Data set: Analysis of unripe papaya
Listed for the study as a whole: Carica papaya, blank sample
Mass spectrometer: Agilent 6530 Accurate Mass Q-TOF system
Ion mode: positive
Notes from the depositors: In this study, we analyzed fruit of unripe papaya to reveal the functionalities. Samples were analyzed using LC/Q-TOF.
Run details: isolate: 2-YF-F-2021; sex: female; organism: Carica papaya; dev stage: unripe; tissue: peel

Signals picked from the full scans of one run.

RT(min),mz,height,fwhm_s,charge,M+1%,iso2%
3.02,142.964,2.0e3,2,-,-,-
3.03,100.939,1.7e3,4,-,-,-
3.03,142.054,1.2e3,3,-,-,-
3.03,123.045,2.3e3,5,-,-,-
3.03,119.047,1.5e3,4,-,-,-
3.03,203.143,1.6e3,5,-,-,-
3.06,203.102,1.8e3,5,-,-,-
3.06,175.019,1.3e3,4,-,-,-
3.06,129.969,1.3e3,13,-,-,-
3.07,99.970,1.4e3,3,-,-,-
3.08,139.968,1.7e3,7,-,-,-
3.09,143.963,1.6e3,1,-,-,-
3.09,204.985,1.2e3,5,-,-,-
3.10,142.964,1.9e3,4,-,-,-
3.10,98.012,1.3e3,1,-,-,-
3.11,100.933,1.5e3,5,-,-,-
3.11,133.069,1.5e3,2,-,-,-
3.13,149.043,1.3e3,11,-,-,-
3.13,175.017,1.6e3,22,-,-,-
3.14,154.998,1.4e3,6,-,-,-
3.15,176.929,2.4e3,4,-,-,-
3.15,186.960,2.0e3,12,-,-,-
3.15,191.954,1.5e3,17,-,-,-
3.17,114.055,1.7e3,6,-,-,-
3.18,295.157,2.3e3,7,-,-,-
3.20,142.962,2.1e3,9,-,-,-
3.20,149.046,1.4e3,6,-,-,-
3.21,142.052,1.2e3,5,-,-,-
3.22,140.952,3.0e3,3,-,-,-
3.22,172.973,1.5e3,9,-,-,-
3.22,99.968,1.4e3,8,-,-,-
3.23,959.965,1.3e3,2,-,-,-
3.24,159.971,1.3e3,7,-,-,-
3.24,116.980,1.7e3,19,-,-,-
3.25,112.956,1.7e3,2,-,-,-
3.26,429.149,1.9e3,6,-,-,-
3.26,191.956,1.5e3,2,-,-,-
3.26,133.066,1.6e3,15,-,-,-
3.26,186.963,1.5e3,2,-,-,-
3.27,261.107,2.7e3,6,-,-,-
3.28,112.958,2.1e3,16,-,-,-
3.28,121.139,1.6e3,18,-,-,-
3.28,191.954,1.5e3,5,-,-,-
3.28,176.028,1.3e3,4,-,-,-
3.29,186.959,1.9e3,5,-,-,-
3.29,172.976,1.2e3,3,-,-,-
3.31,111.984,2.2e3,68,-,-,-
3.32,114.982,2.2e3,36,-,-,-
3.32,249.995,2.1e3,37,-,-,-
3.32,142.963,1.9e3,8,-,-,-
3.33,172.974,1.4e3,4,-,-,-
3.33,156.970,1.5e3,9,-,-,-
3.33,100.933,1.4e3,2,-,-,-
3.33,176.024,1.4e3,5,-,-,-
3.35,186.963,1.4e3,4,-,-,-
3.35,193.930,1.2e3,13,-,-,-
3.37,186.960,1.9e3,3,-,-,-
3.37,959.964,1.5e3,17,-,-,-
3.38,131.930,1.7e3,27,-,-,-
3.38,100.936,1.4e3,1,-,-,-
3.41,213.980,1.6e3,2,-,-,-
3.42,143.961,1.3e3,3,-,-,-
3.42,249.997,1.8e3,2,-,-,-
3.42,154.967,1.8e3,32,-,-,-
3.43,191.953,1.5e3,12,-,-,-
3.43,142.961,1.8e3,2,-,-,-
3.43,142.052,1.2e3,11,-,-,-
3.44,249.995,2.1e3,9,-,-,-
3.44,213.978,1.4e3,4,-,-,-
3.45,100.937,1.3e3,4,-,-,-
3.49,176.025,1.4e3,12,-,-,-
3.51,175.017,1.4e3,8,-,-,-
3.54,149.044,1.5e3,24,-,-,-
3.54,143.960,1.4e3,7,-,-,-
3.54,99.968,1.2e3,9,-,-,-
3.54,142.962,2.0e3,10,-,-,-
3.55,100.934,1.5e3,4,-,-,-
3.55,155.000,1.2e3,2,-,-,-
3.56,959.964,1.9e3,9,-,-,-
3.56,159.968,1.5e3,21,-,-,-
3.57,191.952,1.5e3,2,-,-,-
3.57,77.502,2.0e3,7,-,-,-
3.58,100.938,1.3e3,3,-,-,-
3.59,371.144,1.4e3,7,-,-,-
3.59,156.974,1.4e3,2,-,-,-
3.59,59.050,1.6e3,7,-,-,-
3.59,156.970,1.5e3,9,-,-,-
3.60,140.955,3.0e3,22,-,-,-
3.60,175.018,1.4e3,9,-,-,-
3.61,294.154,1.5e3,6,-,-,-
3.62,100.935,1.4e3,3,-,-,-
3.62,154.967,1.5e3,25,-,-,-
3.64,186.960,1.7e3,3,-,-,-
3.64,175.014,1.2e3,2,-,-,-
3.64,126.967,1.2e3,2,-,-,-
3.65,98.982,2.7e3,28,-,-,-
3.65,203.139,1.4e3,7,-,-,-
3.66,139.965,1.8e3,14,-,-,-
3.66,129.969,1.5e3,16,-,-,-
3.67,114.983,1.8e3,4,-,-,-
